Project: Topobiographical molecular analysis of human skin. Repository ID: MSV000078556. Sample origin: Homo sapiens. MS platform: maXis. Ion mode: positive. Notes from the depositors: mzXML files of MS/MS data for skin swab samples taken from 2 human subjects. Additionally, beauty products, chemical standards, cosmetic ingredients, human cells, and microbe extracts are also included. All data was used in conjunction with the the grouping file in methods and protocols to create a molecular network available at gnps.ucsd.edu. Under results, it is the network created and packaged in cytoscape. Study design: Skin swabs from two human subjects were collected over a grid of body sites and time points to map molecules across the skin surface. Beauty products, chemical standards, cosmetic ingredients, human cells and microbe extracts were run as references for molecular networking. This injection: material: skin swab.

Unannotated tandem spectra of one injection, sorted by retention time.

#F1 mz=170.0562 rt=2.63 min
[107.081,9.1];[109.065,8.7];[109.098,8.2];[117.018,6.4];[123.113,10.5]
[127.038,9.9];[152.034,8.5];[153.086,7.0];[155.034,26.0];[170.056,100.0]

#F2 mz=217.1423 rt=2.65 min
[125.093,21.7];[137.091,13.1];[143.105,10.9];[144.039,10.9];[145.050,11.2]
[150.976,10.1];[155.034,11.6];[169.056,11.2];[189.090,14.6];[217.142,100.0]

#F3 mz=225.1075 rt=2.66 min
[95.085,13.2];[99.041,17.5];[127.114,18.5];[151.109,17.5];[155.067,14.1]
[191.143,25.2];[207.137,24.9];[209.151,100.0];[223.094,27.7];[225.106,68.0]

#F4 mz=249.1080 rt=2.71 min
[105.070,12.2];[115.052,24.1];[129.070,14.7];[141.068,11.6];[146.072,13.4]
[161.091,11.9];[187.074,25.6];[189.089,13.4];[204.077,18.1];[249.110,100.0]

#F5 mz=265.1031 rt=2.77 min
[119.049,10.7];[175.038,11.9];[187.113,13.9];[207.066,23.4];[243.105,12.3]
[247.099,20.6];[247.130,12.3];[249.109,21.4];[263.128,23.0];[265.104,100.0]

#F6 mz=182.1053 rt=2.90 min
[107.069,10.9];[113.026,2.2];[129.021,3.5];[131.037,2.6];[149.045,2.8]
[154.073,7.0];[163.029,2.8];[163.132,100.0];[164.135,11.9];[182.105,87.2]

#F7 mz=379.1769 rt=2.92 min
[189.013,12.7];[217.050,52.1];[233.056,15.3];[235.060,100.0];[236.065,15.3]
[251.052,12.3];[319.118,15.3];[362.196,11.9];[377.176,12.3];[377.249,12.3]

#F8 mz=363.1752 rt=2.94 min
[122.034,32.4];[123.040,18.3];[137.058,100.0];[163.074,70.9];[164.078,30.1]
[189.087,23.5];[203.108,20.2];[263.105,21.6];[282.091,53.0];[295.132,43.7]

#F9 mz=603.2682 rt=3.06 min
[209.047,22.4];[227.059,27.1];[245.068,40.6];[246.073,5.6];[263.078,17.1]
[365.133,5.1];[415.163,100.0];[416.167,19.3];[417.166,6.1];[433.175,6.3]

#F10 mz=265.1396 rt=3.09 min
[128.063,20.4];[145.063,24.4];[173.060,41.5];[191.104,21.1];[205.084,42.2]
[209.116,87.3];[217.082,40.4];[235.094,18.9];[263.120,27.3];[265.138,100.0]

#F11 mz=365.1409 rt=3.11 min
[133.083,68.3];[162.060,61.0];[164.086,61.0];[185.110,78.1];[213.129,70.7]
[227.106,61.0];[251.181,65.8];[309.166,100.0];[345.221,78.1];[363.173,58.5]

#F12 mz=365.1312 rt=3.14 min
[105.035,3.9];[130.067,2.3];[151.042,2.3];[167.069,3.2];[241.104,2.2]
[243.096,4.7];[243.124,3.7];[347.204,2.2];[363.175,3.0];[365.135,100.0]

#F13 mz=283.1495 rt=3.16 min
[153.073,4.3];[165.068,10.0];[181.060,6.6];[193.065,6.6];[242.179,5.5]
[253.084,15.2];[254.095,4.5];[265.107,4.3];[281.111,4.8];[283.151,100.0]

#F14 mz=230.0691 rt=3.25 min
[105.033,24.5];[106.037,4.4];[149.058,100.0];[150.061,24.1];[151.062,5.0]
[163.024,5.7];[211.095,46.9];[212.099,14.9];[215.020,5.0];[230.068,50.1]

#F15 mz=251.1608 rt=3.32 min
[127.074,4.0];[131.087,7.5];[133.004,4.0];[152.062,7.6];[173.092,4.6]
[206.055,4.6];[209.085,4.1];[249.102,11.9];[249.146,4.0];[251.160,100.0]

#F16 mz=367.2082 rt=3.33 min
[195.096,5.5];[223.092,4.2];[251.124,19.3];[291.151,3.3];[309.166,9.8]
[310.161,4.4];[349.194,4.4];[365.134,100.0];[365.191,7.9];[367.206,35.9]

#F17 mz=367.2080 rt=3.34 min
[185.113,6.4];[238.109,3.4];[251.125,28.3];[252.130,4.5];[288.751,3.8]
[291.157,5.9];[309.164,11.1];[365.134,100.0];[365.192,20.8];[367.208,52.3]

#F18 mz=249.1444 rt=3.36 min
[95.050,4.7];[141.095,4.8];[173.058,5.5];[179.067,5.0];[189.054,6.9]
[199.074,6.4];[200.102,5.4];[217.086,8.1];[232.092,6.7];[249.144,100.0]

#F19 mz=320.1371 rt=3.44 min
[133.063,13.3];[185.007,12.3];[202.114,15.7];[220.081,13.0];[221.029,11.9]
[229.091,100.0];[231.086,16.0];[249.119,14.3];[283.191,11.6];[320.138,70.7]

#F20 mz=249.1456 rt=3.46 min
[95.083,8.3];[111.036,9.7];[115.054,8.3];[205.080,8.7];[216.068,9.0]
[217.075,9.0];[227.109,9.7];[230.091,9.0];[247.125,13.7];[249.145,100.0]

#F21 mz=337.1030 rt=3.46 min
[91.055,4.3];[153.126,4.5];[181.052,4.3];[249.141,6.0];[277.094,4.2]
[302.136,4.2];[326.725,5.0];[335.143,5.0];[335.180,21.5];[337.103,100.0]

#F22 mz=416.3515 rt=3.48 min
[185.017,10.2];[185.063,10.5];[209.148,13.3];[217.165,10.9];[307.667,10.5]
[327.164,10.2];[379.251,20.3];[401.226,14.4];[414.230,14.0];[416.351,100.0]

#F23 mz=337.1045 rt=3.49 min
[133.100,3.3];[154.020,3.7];[156.093,3.4];[161.082,3.9];[167.038,3.7]
[211.097,3.4];[231.103,3.4];[246.072,4.3];[335.182,20.6];[337.104,100.0]

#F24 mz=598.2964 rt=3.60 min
[95.085,6.1];[124.997,18.8];[184.072,72.1];[261.114,8.5];[263.160,7.9]
[341.132,6.5];[354.720,6.3];[359.139,7.7];[579.347,6.1];[598.295,100.0]

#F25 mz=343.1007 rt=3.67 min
[105.031,27.4];[106.036,7.7];[163.075,100.0];[164.077,13.1];[167.110,6.4]
[181.047,8.5];[182.051,5.0];[291.190,5.5];[293.211,6.1];[311.213,6.9]

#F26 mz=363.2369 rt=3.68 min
[106.036,28.8];[143.112,33.1];[163.074,100.0];[164.078,48.2];[167.070,20.9]
[191.102,31.7];[204.068,26.6];[217.140,24.5];[345.226,74.8];[361.163,31.7]

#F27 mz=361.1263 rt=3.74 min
[105.033,49.6];[106.037,9.4];[137.061,12.2];[163.074,100.0];[164.079,16.1]
[215.067,11.1];[329.100,38.5];[330.108,11.4];[333.129,17.7];[359.123,35.4]

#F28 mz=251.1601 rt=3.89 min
[98.096,8.7];[111.082,9.4];[121.096,7.9];[135.119,9.1];[153.074,8.7]
[175.147,9.1];[203.143,8.3];[211.097,9.1];[249.113,17.4];[251.160,100.0]

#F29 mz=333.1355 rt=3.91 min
[105.031,8.0];[149.058,100.0];[150.062,8.0];[215.023,13.0];[236.086,17.8]
[237.086,8.2];[245.092,8.4];[296.195,8.4];[316.122,9.6];[317.207,8.6]

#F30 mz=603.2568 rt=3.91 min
[121.070,9.9];[125.060,13.0];[248.156,9.3];[261.109,13.9];[365.135,100.0]
[366.140,44.0];[367.196,9.9];[387.140,10.2];[463.933,11.8];[601.320,10.2]
